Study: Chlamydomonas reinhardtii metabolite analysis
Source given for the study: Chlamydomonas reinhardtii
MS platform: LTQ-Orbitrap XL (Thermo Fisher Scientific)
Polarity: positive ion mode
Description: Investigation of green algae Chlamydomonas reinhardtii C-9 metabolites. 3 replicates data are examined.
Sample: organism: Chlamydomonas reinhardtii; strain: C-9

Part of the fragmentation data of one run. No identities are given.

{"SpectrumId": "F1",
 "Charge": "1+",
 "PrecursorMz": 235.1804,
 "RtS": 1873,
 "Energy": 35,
 "mass_to_charge": [86.0964],
 "relInt": [1.00]}

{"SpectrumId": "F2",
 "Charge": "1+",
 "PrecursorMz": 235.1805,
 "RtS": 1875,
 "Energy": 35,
 "mass_to_charge": [86.0964],
 "relInt": [1.00]}

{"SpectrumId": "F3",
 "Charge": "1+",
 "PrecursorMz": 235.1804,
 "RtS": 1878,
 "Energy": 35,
 "mass_to_charge": [86.0964],
 "relInt": [1.00]}

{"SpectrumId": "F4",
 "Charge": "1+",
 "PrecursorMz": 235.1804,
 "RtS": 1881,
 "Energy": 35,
 "mass_to_charge": [86.0964],
 "relInt": [1.00]}

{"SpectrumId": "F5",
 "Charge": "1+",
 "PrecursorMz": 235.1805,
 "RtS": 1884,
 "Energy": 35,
 "mass_to_charge": [86.0964],
 "relInt": [1.00]}

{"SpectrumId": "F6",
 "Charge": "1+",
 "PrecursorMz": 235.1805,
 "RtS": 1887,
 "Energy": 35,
 "mass_to_charge": [86.0964],
 "relInt": [1.00]}

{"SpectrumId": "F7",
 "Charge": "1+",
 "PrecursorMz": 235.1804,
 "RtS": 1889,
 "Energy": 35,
 "mass_to_charge": [86.0964],
 "relInt": [1.00]}

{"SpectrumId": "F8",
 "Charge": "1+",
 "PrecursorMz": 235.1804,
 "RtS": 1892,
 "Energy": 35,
 "mass_to_charge": [86.0964],
 "relInt": [1.00]}

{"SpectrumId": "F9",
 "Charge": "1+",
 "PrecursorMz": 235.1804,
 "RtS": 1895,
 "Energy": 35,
 "mass_to_charge": [86.0964],
 "relInt": [1.00]}

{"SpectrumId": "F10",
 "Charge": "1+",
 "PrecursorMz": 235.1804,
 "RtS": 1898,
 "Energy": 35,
 "mass_to_charge": [86.0964],
 "relInt": [1.00]}

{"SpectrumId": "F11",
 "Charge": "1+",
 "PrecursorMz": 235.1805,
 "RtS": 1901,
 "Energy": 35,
 "mass_to_charge": [86.0964],
 "relInt": [1.00]}

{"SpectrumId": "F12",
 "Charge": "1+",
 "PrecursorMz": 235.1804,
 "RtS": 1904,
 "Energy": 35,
 "mass_to_charge": [86.0964],
 "relInt": [1.00]}

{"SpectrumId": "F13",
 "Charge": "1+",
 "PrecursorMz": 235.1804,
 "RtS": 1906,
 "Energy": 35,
 "mass_to_charge": [86.0964],
 "relInt": [1.00]}

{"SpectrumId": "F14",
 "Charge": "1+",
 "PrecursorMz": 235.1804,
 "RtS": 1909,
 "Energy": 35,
 "mass_to_charge": [86.0964],
 "relInt": [1.00]}

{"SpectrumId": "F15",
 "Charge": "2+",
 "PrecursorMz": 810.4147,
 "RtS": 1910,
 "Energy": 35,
 "mass_to_charge": [665.8422,666.3436,666.8458,679.8399,680.3416,680.8419,722.3845,722.8860,736.3821,736.8826,737.3846,787.9043,788.4065,793.3926,994.4867,1065.5229,1066.5255,1164.5914,1165.5957,1166.5994,1221.6124,1222.6180],
 "relInt": [0.23,0.17,0.08,0.75,0.55,0.21,0.18,0.14,1.00,0.72,0.26,0.16,0.11,0.08,0.08,0.15,0.09,0.35,0.22,0.06,0.16,0.12]}

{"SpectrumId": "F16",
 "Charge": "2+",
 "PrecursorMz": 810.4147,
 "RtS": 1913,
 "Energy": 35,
 "mass_to_charge": [665.8423,666.3436,666.8452,679.8398,680.3416,680.8420,722.3845,722.8864,736.3821,736.8825,737.3845,787.9047,788.4058,793.3924,994.4869,1065.5221,1066.5250,1164.5912,1165.5961,1166.5991,1221.6125,1222.6178],
 "relInt": [0.25,0.20,0.08,0.74,0.58,0.20,0.17,0.15,1.00,0.69,0.25,0.16,0.11,0.07,0.07,0.15,0.09,0.35,0.23,0.07,0.17,0.13]}

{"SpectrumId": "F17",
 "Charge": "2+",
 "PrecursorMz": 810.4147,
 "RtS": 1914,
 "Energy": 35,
 "mass_to_charge": [665.8425,666.3439,666.8458,679.8400,680.3418,680.8422,722.3846,722.8867,736.3823,736.8828,737.3846,787.9053,788.4066,793.3936,994.4865,1065.5233,1066.5260,1164.5916,1165.5958,1166.5985,1221.6135,1222.6174],
 "relInt": [0.31,0.23,0.10,0.80,0.61,0.23,0.20,0.16,1.00,0.75,0.31,0.15,0.11,0.07,0.08,0.18,0.10,0.41,0.27,0.09,0.23,0.16]}

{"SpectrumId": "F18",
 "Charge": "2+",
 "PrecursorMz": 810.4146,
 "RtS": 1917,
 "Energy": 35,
 "mass_to_charge": [665.8423,666.3436,666.8455,679.8398,680.3416,680.8422,722.3840,722.8863,736.3821,736.8826,737.3846,787.9051,788.4063,793.3936,994.4872,1065.5228,1066.5259,1164.5912,1165.5961,1166.5988,1221.6125,1222.6172],
 "relInt": [0.26,0.22,0.09,0.76,0.55,0.20,0.19,0.14,1.00,0.70,0.27,0.15,0.11,0.07,0.08,0.16,0.09,0.36,0.24,0.08,0.19,0.14]}

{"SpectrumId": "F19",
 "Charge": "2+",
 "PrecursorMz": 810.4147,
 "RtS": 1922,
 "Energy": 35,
 "mass_to_charge": [665.8422,666.3434,666.8455,679.8399,680.3414,680.8423,722.3842,722.8859,736.3822,736.8826,737.3848,787.9051,788.4058,793.3931,994.4865,1065.5228,1066.5265,1164.5913,1165.5955,1166.5995,1221.6133,1222.6173],
 "relInt": [0.26,0.20,0.08,0.77,0.60,0.22,0.18,0.15,1.00,0.70,0.26,0.17,0.12,0.07,0.08,0.15,0.09,0.36,0.24,0.08,0.19,0.13]}

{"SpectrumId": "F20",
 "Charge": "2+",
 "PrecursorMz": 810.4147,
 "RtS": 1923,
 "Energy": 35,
 "mass_to_charge": [665.8424,666.3436,666.8462,679.8400,680.3416,680.8423,722.3846,722.8862,736.3823,736.8826,737.3847,787.9051,788.4065,793.3936,994.4863,1065.5232,1066.5265,1164.5917,1165.5953,1166.5992,1221.6130,1222.6183],
 "relInt": [0.26,0.20,0.09,0.75,0.56,0.21,0.18,0.14,1.00,0.70,0.26,0.16,0.11,0.07,0.08,0.15,0.09,0.37,0.24,0.07,0.18,0.14]}

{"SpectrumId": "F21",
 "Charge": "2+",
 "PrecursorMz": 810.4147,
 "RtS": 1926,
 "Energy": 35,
 "mass_to_charge": [665.8421,666.3436,666.8455,679.8398,680.3414,680.8419,722.3842,722.8862,736.3820,736.8825,737.3844,787.9047,788.4061,793.3931,994.4864,1065.5231,1066.5254,1164.5913,1165.5959,1166.5988,1221.6135,1222.6165],
 "relInt": [0.24,0.18,0.08,0.70,0.54,0.20,0.18,0.14,1.00,0.67,0.24,0.15,0.11,0.06,0.08,0.15,0.08,0.35,0.22,0.07,0.16,0.12]}

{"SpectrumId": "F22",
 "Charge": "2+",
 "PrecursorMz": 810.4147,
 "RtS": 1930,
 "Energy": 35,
 "mass_to_charge": [665.8423,666.3435,666.8455,679.8399,680.3416,680.8419,722.3843,722.8862,736.3821,736.8826,737.3846,787.9048,788.4069,793.3929,994.4874,1065.5227,1066.5254,1164.5911,1165.5952,1166.5975,1221.6128,1222.6177],
 "relInt": [0.23,0.19,0.07,0.72,0.55,0.20,0.16,0.14,1.00,0.70,0.26,0.14,0.10,0.06,0.07,0.14,0.08,0.35,0.22,0.07,0.17,0.13]}

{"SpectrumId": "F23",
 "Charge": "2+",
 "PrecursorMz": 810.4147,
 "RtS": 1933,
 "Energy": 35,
 "mass_to_charge": [665.8420,666.3433,666.8455,679.8397,680.3414,680.8420,722.3840,722.8857,736.3819,736.8824,737.3842,787.9045,788.4064,793.3923,994.4857,1065.5228,1066.5245,1164.5912,1165.5952,1166.5972,1221.6130,1222.6178],
 "relInt": [0.22,0.19,0.07,0.70,0.52,0.20,0.18,0.13,1.00,0.71,0.24,0.16,0.11,0.07,0.07,0.14,0.09,0.34,0.22,0.07,0.16,0.12]}

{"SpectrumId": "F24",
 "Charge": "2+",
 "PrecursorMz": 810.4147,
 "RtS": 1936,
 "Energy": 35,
 "mass_to_charge": [665.8424,666.3437,666.8456,679.8401,680.3417,680.8423,722.3848,722.8865,736.3824,736.8828,737.3848,737.8867,787.9052,788.4067,994.4873,1065.5236,1066.5254,1164.5919,1165.5961,1166.6000,1221.6135,1222.6179],
 "relInt": [0.35,0.25,0.10,0.90,0.71,0.27,0.22,0.18,1.00,0.80,0.35,0.10,0.14,0.11,0.10,0.20,0.12,0.47,0.31,0.11,0.28,0.18]}

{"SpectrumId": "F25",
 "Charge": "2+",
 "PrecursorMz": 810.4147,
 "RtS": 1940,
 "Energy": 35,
 "mass_to_charge": [665.8426,666.3438,666.8460,679.8402,680.3419,680.8425,722.3848,722.8868,736.3824,736.8829,737.3849,737.8864,787.9049,788.4066,994.4869,1065.5238,1066.5265,1164.5919,1165.5964,1166.6000,1221.6130,1222.6180],
 "relInt": [0.33,0.26,0.10,0.85,0.65,0.25,0.22,0.17,1.00,0.80,0.32,0.08,0.14,0.12,0.09,0.19,0.11,0.45,0.28,0.09,0.25,0.17]}

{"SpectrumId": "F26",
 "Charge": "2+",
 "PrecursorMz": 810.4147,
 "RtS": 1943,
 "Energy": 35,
 "mass_to_charge": [665.8427,666.3439,666.8464,679.8403,680.3420,680.8423,722.3848,722.8867,736.3826,736.8830,737.3850,737.8867,787.9054,788.4067,994.4882,1065.5237,1066.5260,1164.5920,1165.5966,1166.5990,1221.6136,1222.6183],
 "relInt": [0.33,0.25,0.09,0.86,0.67,0.25,0.20,0.17,1.00,0.79,0.35,0.09,0.15,0.11,0.09,0.18,0.12,0.47,0.30,0.09,0.26,0.18]}

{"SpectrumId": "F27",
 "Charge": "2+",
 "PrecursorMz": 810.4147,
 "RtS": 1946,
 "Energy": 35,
 "mass_to_charge": [665.8422,666.3437,666.8456,679.8400,680.3416,680.8423,722.3848,722.8864,736.3823,736.8827,737.3847,787.9053,788.4064,793.3932,994.4860,1065.5234,1066.5261,1164.5917,1165.5962,1166.5995,1221.6129,1222.6180],
 "relInt": [0.29,0.22,0.09,0.83,0.64,0.24,0.21,0.17,1.00,0.77,0.31,0.15,0.12,0.08,0.09,0.17,0.11,0.41,0.27,0.09,0.21,0.16]}

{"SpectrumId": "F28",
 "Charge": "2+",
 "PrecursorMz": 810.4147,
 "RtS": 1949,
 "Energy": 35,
 "mass_to_charge": [665.8422,666.3434,666.8458,679.8400,680.3416,680.8420,722.3843,722.8863,736.3821,736.8826,737.3847,787.9052,788.4060,793.3940,994.4880,1065.5231,1066.5267,1164.5914,1165.5957,1166.5991,1221.6134,1222.6180],
 "relInt": [0.24,0.20,0.08,0.72,0.57,0.20,0.18,0.15,1.00,0.68,0.25,0.14,0.11,0.07,0.07,0.14,0.08,0.34,0.23,0.07,0.17,0.12]}

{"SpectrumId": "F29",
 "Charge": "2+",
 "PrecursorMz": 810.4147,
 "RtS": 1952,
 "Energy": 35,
 "mass_to_charge": [665.8426,666.3440,666.8458,679.8403,680.3419,680.8424,722.3848,722.8867,736.3825,736.8829,737.3850,737.8867,787.9055,788.4073,994.4876,1065.5239,1066.5265,1164.5919,1165.5963,1166.5995,1221.6134,1222.6180],
 "relInt": [0.37,0.27,0.10,0.92,0.73,0.28,0.22,0.19,1.00,0.83,0.37,0.10,0.13,0.11,0.10,0.21,0.12,0.49,0.31,0.11,0.29,0.19]}

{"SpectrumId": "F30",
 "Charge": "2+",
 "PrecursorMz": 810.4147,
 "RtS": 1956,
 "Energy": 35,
 "mass_to_charge": [665.8426,666.3438,666.8457,679.8401,680.3417,680.8423,722.3848,722.8865,736.3823,736.8828,737.3848,737.8861,787.9057,788.4067,994.4871,1065.5234,1066.5256,1164.5916,1165.5958,1166.5989,1221.6133,1222.6178],
 "relInt": [0.31,0.25,0.10,0.84,0.68,0.23,0.20,0.15,1.00,0.78,0.33,0.09,0.14,0.10,0.09,0.18,0.11,0.44,0.28,0.10,0.25,0.17]}

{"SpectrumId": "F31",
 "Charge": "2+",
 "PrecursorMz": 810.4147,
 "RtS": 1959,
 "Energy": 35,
 "mass_to_charge": [665.8423,666.3436,666.8452,679.8400,680.3416,680.8421,722.3846,722.8863,736.3822,736.8828,737.3845,737.8868,787.9048,788.4064,994.4876,1065.5232,1066.5258,1164.5916,1165.5955,1166.6002,1221.6128,1222.6176],
 "relInt": [0.29,0.20,0.09,0.79,0.60,0.22,0.18,0.16,1.00,0.71,0.27,0.06,0.16,0.11,0.09,0.16,0.10,0.39,0.26,0.09,0.20,0.15]}

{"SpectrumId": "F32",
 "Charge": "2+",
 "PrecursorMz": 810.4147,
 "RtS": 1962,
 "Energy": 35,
 "mass_to_charge": [665.8424,666.3435,666.8452,679.8398,680.3416,680.8419,722.3842,722.8860,736.3820,736.8826,737.3847,787.9049,788.4070,793.3929,994.4877,1065.5231,1066.5259,1164.5914,1165.5953,1166.5992,1221.6129,1222.6172],
 "relInt": [0.22,0.18,0.07,0.71,0.52,0.18,0.18,0.13,1.00,0.70,0.24,0.15,0.10,0.06,0.07,0.14,0.09,0.34,0.20,0.07,0.15,0.11]}

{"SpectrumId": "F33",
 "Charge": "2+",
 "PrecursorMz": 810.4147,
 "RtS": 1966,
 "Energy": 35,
 "mass_to_charge": [665.8424,666.3438,666.8455,679.8401,680.3417,680.8422,722.3845,722.8867,736.3824,736.8829,737.3847,737.8863,787.9052,788.4066,994.4871,1065.5237,1066.5260,1164.5919,1165.5962,1166.5992,1221.6135,1222.6178],
 "relInt": [0.33,0.24,0.10,0.86,0.68,0.25,0.20,0.17,1.00,0.79,0.34,0.09,0.13,0.11,0.10,0.19,0.12,0.45,0.28,0.10,0.25,0.17]}

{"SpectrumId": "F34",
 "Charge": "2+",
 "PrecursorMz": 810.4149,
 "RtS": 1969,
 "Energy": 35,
 "mass_to_charge": [665.8422,666.3433,666.8456,679.8398,680.3415,680.8422,722.3842,722.8860,736.3821,736.8825,737.3845,787.9042,788.4064,793.3942,994.4864,1065.5226,1066.5258,1164.5912,1165.5956,1166.6005,1221.6122,1222.6174],
 "relInt": [0.23,0.18,0.07,0.69,0.52,0.18,0.17,0.13,1.00,0.69,0.25,0.15,0.10,0.07,0.07,0.13,0.08,0.32,0.22,0.07,0.15,0.11]}

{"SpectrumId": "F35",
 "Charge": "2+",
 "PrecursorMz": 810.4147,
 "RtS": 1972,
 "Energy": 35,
 "mass_to_charge": [665.8420,666.3432,666.8452,679.8398,680.3416,680.8419,722.3840,722.8864,736.3821,736.8826,737.3845,787.9042,788.4061,793.3936,994.4861,1065.5227,1066.5250,1164.5912,1165.5956,1166.5985,1221.6134,1222.6179],
 "relInt": [0.22,0.17,0.07,0.68,0.54,0.19,0.17,0.13,1.00,0.70,0.26,0.15,0.11,0.06,0.08,0.14,0.08,0.33,0.21,0.07,0.15,0.11]}

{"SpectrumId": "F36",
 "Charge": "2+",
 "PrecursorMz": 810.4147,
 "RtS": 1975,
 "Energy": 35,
 "mass_to_charge": [665.8424,666.3438,666.8456,679.8401,680.3417,680.8422,722.3846,722.8864,736.3823,736.8828,737.3846,737.8864,787.9052,788.4068,994.4871,1065.5231,1066.5261,1164.5914,1165.5958,1166.5988,1221.6136,1222.6183],
 "relInt": [0.33,0.24,0.09,0.85,0.67,0.24,0.20,0.18,1.00,0.77,0.32,0.08,0.13,0.12,0.10,0.19,0.11,0.44,0.29,0.10,0.24,0.17]}

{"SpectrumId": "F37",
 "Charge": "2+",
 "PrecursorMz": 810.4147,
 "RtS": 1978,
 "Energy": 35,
 "mass_to_charge": [665.8425,666.3439,666.8457,679.8400,680.3419,680.8422,722.3848,722.8865,736.3823,736.8828,737.3846,787.9049,788.4066,793.3939,994.4855,1065.5233,1066.5255,1164.5918,1165.5957,1166.5981,1221.6132,1222.6179],
 "relInt": [0.29,0.21,0.08,0.79,0.59,0.21,0.19,0.15,1.00,0.71,0.28,0.15,0.11,0.07,0.08,0.16,0.10,0.38,0.25,0.09,0.20,0.14]}

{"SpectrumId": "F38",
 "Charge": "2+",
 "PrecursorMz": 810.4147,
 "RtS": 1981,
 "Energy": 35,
 "mass_to_charge": [665.8423,666.3436,666.8456,679.8399,680.3416,680.8420,722.3846,722.8864,736.3821,736.8826,737.3846,787.9045,788.4067,793.3940,994.4870,1065.5232,1066.5253,1164.5917,1165.5959,1166.5985,1221.6129,1222.6179],
 "relInt": [0.25,0.20,0.09,0.76,0.59,0.22,0.18,0.15,1.00,0.72,0.26,0.16,0.11,0.07,0.08,0.15,0.09,0.37,0.23,0.07,0.17,0.13]}

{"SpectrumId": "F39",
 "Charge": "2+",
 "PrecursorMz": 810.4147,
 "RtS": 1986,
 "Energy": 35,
 "mass_to_charge": [665.8424,666.3437,666.8462,679.8401,680.3417,680.8423,722.3847,722.8866,736.3823,736.8828,737.3848,737.8867,787.9053,788.4069,994.4865,1065.5232,1066.5264,1164.5914,1165.5959,1166.5996,1221.6130,1222.6171],
 "relInt": [0.33,0.24,0.10,0.86,0.66,0.23,0.20,0.17,1.00,0.76,0.33,0.08,0.14,0.11,0.10,0.19,0.11,0.43,0.28,0.09,0.25,0.17]}

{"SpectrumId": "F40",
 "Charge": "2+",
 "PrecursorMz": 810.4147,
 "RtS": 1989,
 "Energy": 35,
 "mass_to_charge": [665.8425,666.3439,666.8463,679.8402,680.3419,680.8423,722.3848,722.8865,736.3825,736.8830,737.3848,737.8865,787.9054,788.4064,994.4877,1065.5238,1066.5260,1164.5917,1165.5961,1166.5991,1221.6138,1222.6184],
 "relInt": [0.30,0.24,0.09,0.85,0.66,0.23,0.21,0.17,1.00,0.79,0.31,0.07,0.14,0.12,0.09,0.18,0.10,0.42,0.26,0.09,0.22,0.17]}

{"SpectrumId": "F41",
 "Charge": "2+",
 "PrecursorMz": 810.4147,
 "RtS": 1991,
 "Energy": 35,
 "mass_to_charge": [665.8423,666.3439,666.8450,679.8398,680.3416,680.8423,722.3843,722.8862,736.3822,736.8826,737.3846,787.9044,788.4064,793.3939,994.4863,1065.5234,1066.5265,1164.5912,1165.5961,1166.5999,1221.6129,1222.6174],
 "relInt": [0.23,0.18,0.07,0.71,0.54,0.20,0.19,0.14,1.00,0.68,0.24,0.15,0.11,0.07,0.07,0.15,0.08,0.34,0.21,0.07,0.16,0.11]}

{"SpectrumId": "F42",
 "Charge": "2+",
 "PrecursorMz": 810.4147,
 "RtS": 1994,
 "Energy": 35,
 "mass_to_charge": [665.8421,666.3435,666.8456,679.8398,680.3415,680.8419,722.3847,722.8864,736.3820,736.8826,737.3847,787.9047,788.4064,793.3937,994.4860,1065.5225,1066.5250,1164.5913,1165.5956,1166.5968,1221.6132,1222.6177],
 "relInt": [0.25,0.20,0.09,0.73,0.58,0.21,0.20,0.15,1.00,0.70,0.25,0.16,0.11,0.08,0.08,0.15,0.09,0.36,0.23,0.07,0.16,0.13]}

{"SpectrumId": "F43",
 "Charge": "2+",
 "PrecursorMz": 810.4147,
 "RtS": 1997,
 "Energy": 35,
 "mass_to_charge": [665.8425,666.3437,666.8456,679.8399,680.3416,680.8418,722.3843,722.8864,736.3821,736.8827,737.3846,787.9047,788.4062,793.3936,994.4866,1065.5231,1066.5261,1164.5914,1165.5956,1166.6001,1221.6124,1222.6171],
 "relInt": [0.27,0.22,0.09,0.76,0.59,0.22,0.19,0.16,1.00,0.71,0.27,0.15,0.11,0.07,0.08,0.15,0.10,0.37,0.23,0.08,0.18,0.14]}

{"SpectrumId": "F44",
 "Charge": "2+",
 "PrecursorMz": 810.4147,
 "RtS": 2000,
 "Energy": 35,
 "mass_to_charge": [665.8425,666.3436,666.8458,679.8400,680.3417,680.8423,722.3849,722.8865,736.3823,736.8828,737.3846,787.9048,788.4066,793.3936,994.4872,1065.5229,1066.5262,1164.5917,1165.5958,1166.5997,1221.6139,1222.6179],
 "relInt": [0.25,0.21,0.08,0.75,0.59,0.20,0.18,0.14,1.00,0.70,0.27,0.15,0.11,0.07,0.07,0.15,0.09,0.36,0.23,0.08,0.18,0.13]}

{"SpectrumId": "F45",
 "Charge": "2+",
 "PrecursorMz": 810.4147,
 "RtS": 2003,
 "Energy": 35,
 "mass_to_charge": [665.8422,666.3434,666.8459,679.8400,680.3417,680.8420,722.3846,722.8860,736.3823,736.8826,737.3845,737.8868,787.9055,788.4061,994.4874,1065.5231,1066.5270,1164.5917,1165.5956,1166.5977,1221.6130,1222.6174],
 "relInt": [0.31,0.23,0.09,0.82,0.64,0.24,0.20,0.16,1.00,0.75,0.31,0.08,0.15,0.11,0.09,0.18,0.10,0.41,0.28,0.09,0.23,0.16]}

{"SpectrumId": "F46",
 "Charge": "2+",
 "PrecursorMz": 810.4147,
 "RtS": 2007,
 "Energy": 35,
 "mass_to_charge": [665.8421,666.3433,666.8459,679.8399,680.3414,680.8421,722.3842,722.8862,736.3821,736.8826,737.3847,787.9048,788.4066,793.3941,994.4863,1065.5232,1066.5248,1164.5916,1165.5953,1166.5988,1221.6129,1222.6188],
 "relInt": [0.22,0.20,0.07,0.72,0.57,0.20,0.19,0.14,1.00,0.67,0.25,0.16,0.11,0.07,0.07,0.15,0.08,0.33,0.21,0.07,0.15,0.12]}

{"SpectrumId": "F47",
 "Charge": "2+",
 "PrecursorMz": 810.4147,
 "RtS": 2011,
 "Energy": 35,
 "mass_to_charge": [665.8427,666.3439,666.8458,679.8403,680.3419,680.8424,722.3846,722.8864,736.3826,736.8831,737.3849,787.9050,788.4067,793.3940,994.4870,1065.5232,1066.5262,1164.5920,1165.5962,1166.5994,1221.6135,1222.6173],
 "relInt": [0.26,0.22,0.09,0.76,0.59,0.21,0.17,0.16,1.00,0.71,0.28,0.16,0.11,0.07,0.08,0.16,0.09,0.38,0.25,0.08,0.18,0.14]}

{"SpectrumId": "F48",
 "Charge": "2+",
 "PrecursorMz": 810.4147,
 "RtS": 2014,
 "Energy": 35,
 "mass_to_charge": [665.8420,666.3433,666.8447,679.8398,680.3414,680.8419,722.3842,722.8862,736.3820,736.8824,737.3845,787.9047,788.4063,793.3938,994.4857,1065.5232,1066.5249,1164.5913,1165.5956,1166.5991,1221.6127,1222.6176],
 "relInt": [0.23,0.19,0.07,0.73,0.56,0.20,0.16,0.14,1.00,0.66,0.24,0.16,0.10,0.07,0.08,0.15,0.08,0.35,0.22,0.07,0.17,0.12]}

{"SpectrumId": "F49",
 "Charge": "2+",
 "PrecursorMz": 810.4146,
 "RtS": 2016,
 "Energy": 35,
 "mass_to_charge": [665.8423,666.3436,666.8457,679.8399,680.3415,680.8421,722.3843,722.8864,736.3822,736.8826,737.3847,787.9045,788.4062,793.3933,994.4857,1065.5231,1066.5256,1164.5916,1165.5957,1166.5989,1221.6130,1222.6173],
 "relInt": [0.25,0.21,0.08,0.76,0.59,0.21,0.19,0.15,1.00,0.72,0.24,0.15,0.11,0.07,0.08,0.15,0.09,0.37,0.23,0.08,0.18,0.13]}

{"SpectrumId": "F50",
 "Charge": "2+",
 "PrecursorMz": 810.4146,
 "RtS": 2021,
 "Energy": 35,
 "mass_to_charge": [665.8421,666.3436,666.8449,679.8398,680.3416,680.8422,722.3846,722.8861,736.3821,736.8826,737.3848,787.9048,788.4063,793.3938,994.4857,1065.5227,1066.5261,1164.5913,1165.5956,1166.5991,1221.6128,1222.6166],
 "relInt": [0.24,0.21,0.08,0.75,0.57,0.20,0.18,0.14,1.00,0.66,0.25,0.15,0.10,0.07,0.06,0.15,0.09,0.35,0.23,0.08,0.17,0.12]}

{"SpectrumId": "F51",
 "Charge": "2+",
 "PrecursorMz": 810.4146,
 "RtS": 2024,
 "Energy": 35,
 "mass_to_charge": [665.8423,666.3436,666.8454,679.8400,680.3416,680.8420,722.3846,722.8861,736.3822,736.8827,737.3845,737.8865,787.9047,788.4061,994.4866,1065.5234,1066.5256,1164.5914,1165.5955,1166.5994,1221.6133,1222.6177],
 "relInt": [0.33,0.25,0.10,0.89,0.67,0.25,0.21,0.18,1.00,0.80,0.33,0.08,0.14,0.12,0.10,0.19,0.11,0.44,0.29,0.10,0.25,0.17]}

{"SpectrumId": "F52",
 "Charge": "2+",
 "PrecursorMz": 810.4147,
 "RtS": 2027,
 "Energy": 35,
 "mass_to_charge": [665.8425,666.3439,666.8458,679.8401,680.3417,680.8422,722.3848,722.8867,736.3824,736.8829,737.3849,737.8859,787.9050,788.4064,994.4865,1065.5233,1066.5261,1164.5914,1165.5959,1166.5996,1221.6133,1222.6180],
 "relInt": [0.35,0.25,0.11,0.88,0.71,0.26,0.21,0.18,1.00,0.81,0.34,0.09,0.15,0.11,0.10,0.19,0.11,0.47,0.31,0.11,0.27,0.17]}

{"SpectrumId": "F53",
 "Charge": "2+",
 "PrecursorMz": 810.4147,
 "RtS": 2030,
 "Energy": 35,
 "mass_to_charge": [665.8422,666.3436,666.8455,679.8398,680.3416,680.8422,722.3847,722.8863,736.3821,736.8826,737.3845,787.9047,788.4069,793.3932,994.4864,1065.5231,1066.5254,1164.5913,1165.5956,1166.5999,1221.6128,1222.6172],
 "relInt": [0.25,0.20,0.07,0.77,0.56,0.20,0.18,0.14,1.00,0.69,0.26,0.15,0.10,0.07,0.07,0.14,0.08,0.35,0.22,0.07,0.17,0.13]}

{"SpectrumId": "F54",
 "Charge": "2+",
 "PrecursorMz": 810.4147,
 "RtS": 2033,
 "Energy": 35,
 "mass_to_charge": [665.8422,666.3437,666.8459,679.8400,680.3417,680.8423,722.3843,722.8862,736.3823,736.8826,737.3848,787.9047,788.4062,793.3939,994.4873,1065.5228,1066.5255,1164.5916,1165.5961,1166.5999,1221.6129,1222.6177],
 "relInt": [0.24,0.19,0.08,0.76,0.55,0.19,0.17,0.14,1.00,0.67,0.25,0.14,0.10,0.07,0.08,0.15,0.09,0.36,0.21,0.07,0.17,0.12]}

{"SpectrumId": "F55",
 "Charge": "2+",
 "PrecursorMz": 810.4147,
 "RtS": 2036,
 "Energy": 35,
 "mass_to_charge": [665.8424,666.3433,666.8458,679.8398,680.3415,680.8422,722.3843,722.8864,736.3821,736.8825,737.3846,787.9047,788.4059,793.3937,994.4869,1065.5228,1066.5256,1164.5911,1165.5961,1166.5974,1221.6130,1222.6174],
 "relInt": [0.24,0.20,0.08,0.72,0.55,0.19,0.18,0.13,1.00,0.68,0.24,0.16,0.11,0.07,0.07,0.14,0.09,0.36,0.21,0.07,0.16,0.12]}

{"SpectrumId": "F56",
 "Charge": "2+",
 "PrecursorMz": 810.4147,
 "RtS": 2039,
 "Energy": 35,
 "mass_to_charge": [665.8424,666.3436,666.8453,679.8401,680.3417,680.8423,722.3846,722.8862,736.3823,736.8828,737.3849,787.9049,788.4061,793.3933,994.4868,1065.5236,1066.5256,1164.5917,1165.5958,1166.5996,1221.6144,1222.6179],
 "relInt": [0.23,0.19,0.09,0.72,0.56,0.20,0.19,0.14,1.00,0.66,0.25,0.17,0.11,0.07,0.07,0.15,0.08,0.35,0.23,0.07,0.17,0.12]}

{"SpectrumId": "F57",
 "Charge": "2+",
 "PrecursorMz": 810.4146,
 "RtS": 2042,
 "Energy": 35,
 "mass_to_charge": [665.8425,666.3439,666.8452,679.8401,680.3419,680.8422,722.3849,722.8867,736.3824,736.8829,737.3847,737.8867,787.9052,788.4061,994.4872,1065.5239,1066.5259,1164.5917,1165.5961,1166.5992,1221.6135,1222.6183],
 "relInt": [0.37,0.26,0.10,0.90,0.71,0.28,0.22,0.18,1.00,0.82,0.35,0.10,0.14,0.11,0.10,0.20,0.12,0.49,0.32,0.11,0.28,0.18]}

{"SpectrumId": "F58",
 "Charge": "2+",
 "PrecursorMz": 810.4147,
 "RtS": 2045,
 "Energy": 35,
 "mass_to_charge": [665.8424,666.3437,666.8459,679.8401,680.3417,680.8422,722.3846,722.8863,736.3824,736.8828,737.3848,787.9053,788.4069,793.3939,994.4868,1065.5236,1066.5264,1164.5917,1165.5958,1166.5999,1221.6134,1222.6178],
 "relInt": [0.28,0.22,0.09,0.79,0.60,0.23,0.19,0.16,1.00,0.71,0.29,0.15,0.10,0.07,0.08,0.17,0.09,0.38,0.26,0.09,0.20,0.14]}

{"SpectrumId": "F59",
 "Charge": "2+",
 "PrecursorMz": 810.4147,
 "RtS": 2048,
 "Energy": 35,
 "mass_to_charge": [665.8424,666.3437,666.8457,679.8401,680.3418,680.8423,722.3846,722.8867,736.3824,736.8828,737.3847,737.8867,787.9051,788.4062,994.4863,1065.5234,1066.5261,1164.5916,1165.5959,1166.5991,1221.6135,1222.6182],
 "relInt": [0.31,0.24,0.09,0.83,0.65,0.25,0.21,0.16,1.00,0.78,0.32,0.09,0.15,0.11,0.09,0.18,0.11,0.44,0.28,0.10,0.25,0.16]}

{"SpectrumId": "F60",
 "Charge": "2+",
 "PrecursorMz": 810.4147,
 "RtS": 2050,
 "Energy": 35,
 "mass_to_charge": [665.8422,666.3437,666.8450,679.8399,680.3416,680.8420,722.3848,722.8862,736.3822,736.8826,737.3846,787.9044,788.4066,793.3940,994.4863,1065.5233,1066.5255,1164.5913,1165.5959,1166.5986,1221.6134,1222.6182],
 "relInt": [0.23,0.19,0.07,0.72,0.56,0.19,0.16,0.14,1.00,0.68,0.26,0.16,0.12,0.07,0.08,0.15,0.08,0.35,0.21,0.07,0.16,0.12]}

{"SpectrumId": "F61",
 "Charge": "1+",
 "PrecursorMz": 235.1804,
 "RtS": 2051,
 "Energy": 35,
 "mass_to_charge": [86.0964],
 "relInt": [1.00]}

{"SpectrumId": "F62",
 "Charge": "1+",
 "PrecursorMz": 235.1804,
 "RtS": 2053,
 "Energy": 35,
 "mass_to_charge": [86.0964],
 "relInt": [1.00]}

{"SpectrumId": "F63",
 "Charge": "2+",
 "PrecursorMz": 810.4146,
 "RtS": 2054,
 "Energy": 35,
 "mass_to_charge": [665.8425,666.3435,666.8455,679.8400,680.3416,680.8422,722.3843,722.8863,736.3822,736.8827,737.3846,787.9047,788.4062,793.3940,994.4862,1065.5229,1066.5253,1164.5912,1165.5959,1166.5979,1221.6129,1222.6180],
 "relInt": [0.27,0.21,0.08,0.74,0.58,0.22,0.18,0.14,1.00,0.67,0.24,0.15,0.11,0.07,0.08,0.15,0.09,0.36,0.23,0.08,0.19,0.14]}
